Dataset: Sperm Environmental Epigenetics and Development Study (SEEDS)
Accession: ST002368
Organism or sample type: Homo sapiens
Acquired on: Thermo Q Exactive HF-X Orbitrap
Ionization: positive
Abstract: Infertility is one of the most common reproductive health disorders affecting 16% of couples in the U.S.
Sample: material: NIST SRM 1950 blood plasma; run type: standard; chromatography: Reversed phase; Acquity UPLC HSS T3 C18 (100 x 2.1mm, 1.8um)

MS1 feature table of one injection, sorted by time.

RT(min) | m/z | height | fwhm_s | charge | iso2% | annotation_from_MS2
7.87 | 176.0707 | 1.8e7 | 5 | - | - | C10H10NO2+
7.90 | 166.9849 | 1.6e7 | 12 | - | - |
7.95 | 151.0054 | 1.2e7 | 8 | - | - |
8.03 | 118.9791 | 1.7e7 | 6 | - | - |
8.05 | 166.9849 | 1.6e7 | 9 | - | - |
8.05 | 132.9583 | 1.6e7 | 9 | - | - |
8.05 | 151.0053 | 1.3e7 | 9 | - | - |
8.05 | 134.9965 | 1.2e7 | 8 | - | - |
8.08 | 118.1228 | 2.3e7 | 9 | - | - |
8.08 | 134.1176 | 1.2e7 | 28 | - | - |
8.10 | 149.0123 | 6.9e7 | 9 | - | - |
8.10 | 196.0030 | 1.8e7 | 176 | - | - |
8.10 | 99.0805 | 1.2e7 | 73 | - | - |
8.13 | 207.0992 | 1.1e7 | 8 | 1 | - |
8.15 | 139.0731 | 4.3e7 | 8 | - | - |
8.26 | 151.0054 | 1.4e7 | 19 | - | - |
8.31 | 149.0123 | 7.4e7 | 12 | - | - |
8.31 | 173.0289 | 2.9e7 | 34 | - | - |
8.31 | 166.9849 | 2.0e7 | 22 | - | - |
8.31 | 134.1176 | 1.3e7 | 20 | - | - |
8.31 | 99.0805 | 1.2e7 | 44 | - | - |
8.34 | 118.1227 | 2.6e7 | 35 | - | - |
8.34 | 118.9791 | 1.9e7 | 17 | - | - |
8.39 | 149.0123 | 7.1e7 | 8 | - | - |
8.39 | 139.0731 | 4.3e7 | 12 | - | - |
8.51 | 149.0123 | 7.7e7 | 14 | - | - |
8.51 | 166.9850 | 2.1e7 | 8 | - | - |
8.54 | 134.1177 | 1.3e7 | 14 | - | - |
8.61 | 166.9850 | 2.1e7 | 6 | - | - |
8.61 | 132.9584 | 1.9e7 | 29 | - | - |
8.61 | 151.0054 | 1.7e7 | 9 | - | - |
8.61 | 134.9965 | 1.1e7 | 11 | - | - |
8.67 | 118.1228 | 2.1e7 | 9 | - | - |
8.74 | 116.9860 | 5.3e7 | 9 | - | - |
8.74 | 134.1176 | 1.3e7 | 12 | - | - |
8.77 | 185.1149 | 4.4e7 | 6 | 1 | - |
8.82 | 134.9965 | 1.1e7 | 6 | - | - |
8.84 | 166.9849 | 2.3e7 | 12 | - | - |
8.87 | 139.0731 | 4.3e7 | 11 | - | - |
8.87 | 205.0601 | 3.4e7 | 6 | 1 | - |
8.87 | 183.0782 | 2.7e7 | 6 | 1 | - |
8.89 | 118.9790 | 2.1e7 | 9 | - | - |
9.00 | 233.0784 | 1.7e7 | 6 | 1 | - |
9.02 | 116.9860 | 5.4e7 | 27 | - | - |
9.02 | 196.0030 | 2.2e7 | 55 | - | - |
9.02 | 132.9582 | 2.0e7 | 7 | - | - |
9.02 | 151.0053 | 1.9e7 | 10 | - | - |
9.09 | 139.0731 | 4.4e7 | 9 | - | - |
9.09 | 211.0940 | 1.8e7 | 6 | 1 | - |
9.14 | 132.9583 | 2.1e7 | 15 | - | - |
9.14 | 134.1176 | 1.4e7 | 8 | - | - |
9.20 | 149.0123 | 6.8e7 | 6 | - | - |
9.25 | 109.1013 | 1.4e7 | 5 | - | - |
9.27 | 227.1254 | 7.9e7 | 8 | 1 | - |
9.27 | 195.0993 | 5.5e7 | 8 | 1 | - |
9.27 | 187.1330 | 3.0e7 | 8 | 1 | - | C10H19O3+
9.35 | 118.1227 | 2.6e7 | 17 | - | - |
9.37 | 139.0731 | 5.5e7 | 11 | - | - |
9.45 | 166.9849 | 2.7e7 | 22 | - | - |
9.45 | 118.9791 | 2.3e7 | 15 | - | - |
9.45 | 196.0030 | 2.3e7 | 26 | - | - |
9.45 | 132.9583 | 2.0e7 | 16 | - | - |
9.45 | 134.1176 | 1.4e7 | 18 | - | - |
9.45 | 99.0805 | 1.3e7 | 23 | - | - |
9.45 | 168.9804 | 1.1e7 | 37 | - | - |
9.61 | 116.9860 | 5.5e7 | 20 | - | - |
9.64 | 164.9846 | 7.9e7 | 466 | - | - |
9.64 | 118.9791 | 2.4e7 | 19 | 1 | - |
9.64 | 134.1176 | 1.4e7 | 17 | - | - |
9.69 | 149.0123 | 8.9e7 | 14 | - | - |
9.69 | 116.9860 | 5.6e7 | 20 | - | - |
9.69 | 166.9849 | 2.8e7 | 12 | - | - |
9.69 | 163.9767 | 2.8e7 | 191 | 1 | - |
9.69 | 118.1227 | 2.7e7 | 17 | - | - |
9.69 | 173.0289 | 2.5e7 | 39 | - | - |
9.69 | 151.0053 | 2.1e7 | 20 | - | - |
9.69 | 132.9583 | 2.0e7 | 19 | - | - |
9.69 | 168.9804 | 1.1e7 | 17 | - | - |
9.76 | 354.1270 | 1.1e7 | 6 | - | - | C19H20N3O2S+
9.79 | 120.9795 | 1.3e7 | 13 | - | - |
9.82 | 139.0730 | 6.2e7 | 6 | - | - |
9.82 | 118.9791 | 2.3e7 | 23 | - | - |
9.84 | 118.1227 | 2.7e7 | 17 | - | - |
9.84 | 118.9791 | 2.2e7 | 9 | - | - |
9.84 | 151.0053 | 2.1e7 | 31 | - | - |
9.84 | 134.1176 | 1.5e7 | 6 | - | - |
9.84 | 168.9804 | 1.1e7 | 22 | - | - |
9.87 | 196.0030 | 2.5e7 | 39 | - | - |
9.90 | 118.1227 | 2.6e7 | 6 | - | - |
10.07 | 116.9860 | 5.2e7 | 8 | - | - |
10.10 | 134.1176 | 1.5e7 | 15 | - | - |
10.15 | 149.0123 | 9.3e7 | 36 | - | - |
10.15 | 163.9767 | 2.8e7 | 80 | - | - |
10.28 | 118.1228 | 2.6e7 | 9 | - | - |
10.31 | 245.1148 | 2.6e7 | 5 | 1 | - |
10.31 | 205.1224 | 1.5e7 | 6 | - | - | C13H17O2+
10.44 | 116.9860 | 5.8e7 | 9 | - | - |
10.46 | 149.0123 | 9.8e7 | 6 | - | - |
10.46 | 139.0731 | 6.8e7 | 39 | - | - |
10.51 | 151.0054 | 2.1e7 | 8 | - | - |
10.67 | 149.0123 | 9.4e7 | 15 | - | - |
10.67 | 151.0053 | 2.1e7 | 12 | - | - |
10.72 | 139.0731 | 7.1e7 | 11 | - | - |
10.72 | 134.1176 | 1.6e7 | 18 | - | - |
10.72 | 168.9804 | 1.3e7 | 18 | - | - |
10.72 | 182.0237 | 1.1e7 | 159 | - | - |
10.77 | 116.9860 | 5.8e7 | 20 | - | - |
10.80 | 149.0123 | 9.9e7 | 11 | - | - |
10.85 | 139.0731 | 6.9e7 | 6 | - | - |
10.85 | 118.1228 | 3.0e7 | 9 | - | - |
10.90 | 139.0730 | 7.5e7 | 8 | - | - |
10.90 | 196.0030 | 2.6e7 | 67 | 1 | - |
10.90 | 151.0053 | 2.1e7 | 8 | - | - |
10.93 | 134.1176 | 1.6e7 | 14 | - | - |
10.93 | 241.1410 | 1.1e7 | 6 | 1 | - |
11.00 | 149.0123 | 9.2e7 | 8 | - | - |
11.05 | 151.0053 | 2.2e7 | 14 | - | - |
11.05 | 118.9791 | 2.0e7 | 14 | - | - |
11.05 | 132.9584 | 1.2e7 | 14 | - | - |
11.13 | 134.1176 | 1.6e7 | 14 | - | - |
11.13 | 168.9804 | 1.4e7 | 28 | - | - |
11.19 | 139.0731 | 6.4e7 | 9 | - | - |
11.26 | 120.9795 | 1.7e7 | 33 | - | - |
11.26 | 182.0237 | 1.2e7 | 28 | - | - |
11.31 | 173.0289 | 1.7e7 | 31 | - | - |
11.31 | 134.1176 | 1.7e7 | 23 | - | - |
11.31 | 132.9584 | 1.3e7 | 11 | - | - |
11.34 | 196.0030 | 2.6e7 | 45 | - | - |
11.34 | 151.0053 | 2.2e7 | 22 | - | - |
11.36 | 149.0123 | 1.1e8 | 11 | - | - |
11.36 | 245.0785 | 1.6e7 | 6 | - | - |
11.36 | 239.1618 | 1.4e7 | 8 | 1 | - |
11.39 | 139.0731 | 7.8e7 | 26 | - | - |
11.39 | 118.1227 | 2.9e7 | 15 | - | - |
11.42 | 118.9791 | 2.1e7 | 17 | - | - |
11.60 | 149.0123 | 1.0e8 | 12 | - | - |
11.60 | 180.1360 | 2.7e7 | 5 | 1 | - |
11.62 | 118.1227 | 3.1e7 | 19 | - | - |
11.62 | 120.9795 | 1.9e7 | 22 | - | - |
11.62 | 168.9804 | 1.5e7 | 29 | - | - |
11.62 | 132.9584 | 1.2e7 | 9 | - | - |
11.62 | 163.9876 | 1.1e7 | 181 | 1 | - |
11.75 | 151.0054 | 2.2e7 | 34 | - | - |
11.75 | 120.9795 | 1.8e7 | 11 | - | - |
11.75 | 99.0805 | 1.6e7 | 232 | - | - |
11.75 | 223.0966 | 1.2e7 | 5 | - | - |
11.78 | 149.0123 | 1.1e8 | 16 | - | - |
11.78 | 134.1176 | 1.7e7 | 20 | - | - |
11.78 | 168.9804 | 1.5e7 | 17 | - | - |
11.78 | 132.9584 | 1.1e7 | 17 | - | - |
11.81 | 253.0835 | 4.1e7 | 5 | - | - |
11.86 | 167.0856 | 3.0e7 | 4 | - | - |
11.88 | 228.1958 | 9.3e7 | 6 | 1 | - | C13H26NO2+
11.88 | 282.2038 | 7.6e7 | 6 | 1 | - |
11.88 | 250.1777 | 5.1e7 | 6 | 1 | - |
12.03 | 149.0123 | 1.0e8 | 15 | - | - |
12.13 | 139.0731 | 8.3e7 | 40 | - | - |
12.13 | 118.1227 | 3.2e7 | 8 | - | - |
12.13 | 163.9767 | 2.3e7 | 14 | - | - |
12.13 | 196.0030 | 2.3e7 | 14 | - | - |
12.13 | 120.9795 | 2.0e7 | 20 | - | - |
12.13 | 168.9804 | 1.7e7 | 14 | - | - |
12.13 | 173.0289 | 1.4e7 | 14 | - | - |
12.13 | 163.9876 | 1.2e7 | 17 | - | - |
12.13 | 132.9584 | 1.1e7 | 9 | - | - |
12.21 | 116.9860 | 6.0e7 | 15 | - | - |
12.21 | 182.0237 | 1.4e7 | 93 | 1 | - |
12.24 | 139.0731 | 8.3e7 | 20 | - | - |
12.24 | 151.0054 | 2.4e7 | 15 | - | - |
12.24 | 134.1176 | 1.8e7 | 34 | - | - |
12.29 | 118.9791 | 2.2e7 | 26 | - | - |
12.29 | 255.1566 | 1.1e7 | 6 | - | - |
12.32 | 149.0123 | 1.1e8 | 26 | - | - |
12.32 | 290.2689 | 2.0e7 | 5 | - | - | C16H36NO3+
12.32 | 168.9804 | 1.7e7 | 17 | - | - |
12.32 | 163.9876 | 1.2e7 | 17 | - | - |
12.37 | 348.9900 | 3.5e7 | 8 | 1 | 97 |
12.37 | 98.9843 | 1.9e7 | 8 | - | - |
12.37 | 327.0081 | 1.3e7 | 6 | 1 | 95 |
12.44 | 288.2897 | 7.1e7 | 6 | 1 | - |
12.44 | 398.2416 | 4.2e7 | 5 | - | - |
12.44 | 376.2595 | 1.9e7 | 5 | - | - | C21H34N3O3+
12.50 | 149.0123 | 1.0e8 | 9 | - | - |
12.52 | 139.0731 | 8.1e7 | 22 | - | - |
12.58 | 139.0731 | 7.2e7 | 5 | - | - |
12.65 | 168.9804 | 1.7e7 | 14 | - | - |
12.65 | 353.2298 | 1.3e7 | 5 | 1 | - |
12.71 | 288.2897 | 7.5e7 | 6 | 1 | - |
12.73 | 249.1097 | 5.0e7 | 5 | 1 | - |
12.73 | 195.1017 | 3.2e7 | 6 | - | - |
12.73 | 141.0911 | 1.3e7 | 5 | - | - | C8H13O2+
12.73 | 167.0703 | 1.1e7 | 6 | - | - |
12.76 | 120.9795 | 2.2e7 | 12 | - | - |
12.76 | 132.9584 | 1.1e7 | 18 | - | - |
12.76 | 317.1723 | 1.1e7 | 7 | 1 | - |
12.78 | 286.1437 | 2.6e7 | 4 | 1 | - | Piperine, C17H19NO3 [M+H]+
12.78 | 172.1696 | 2.6e7 | 4 | - | - |
12.83 | 118.1227 | 3.3e7 | 9 | - | - |
12.83 | 118.9791 | 2.0e7 | 9 | - | - |
12.88 | 311.1463 | 3.9e7 | 5 | - | - |
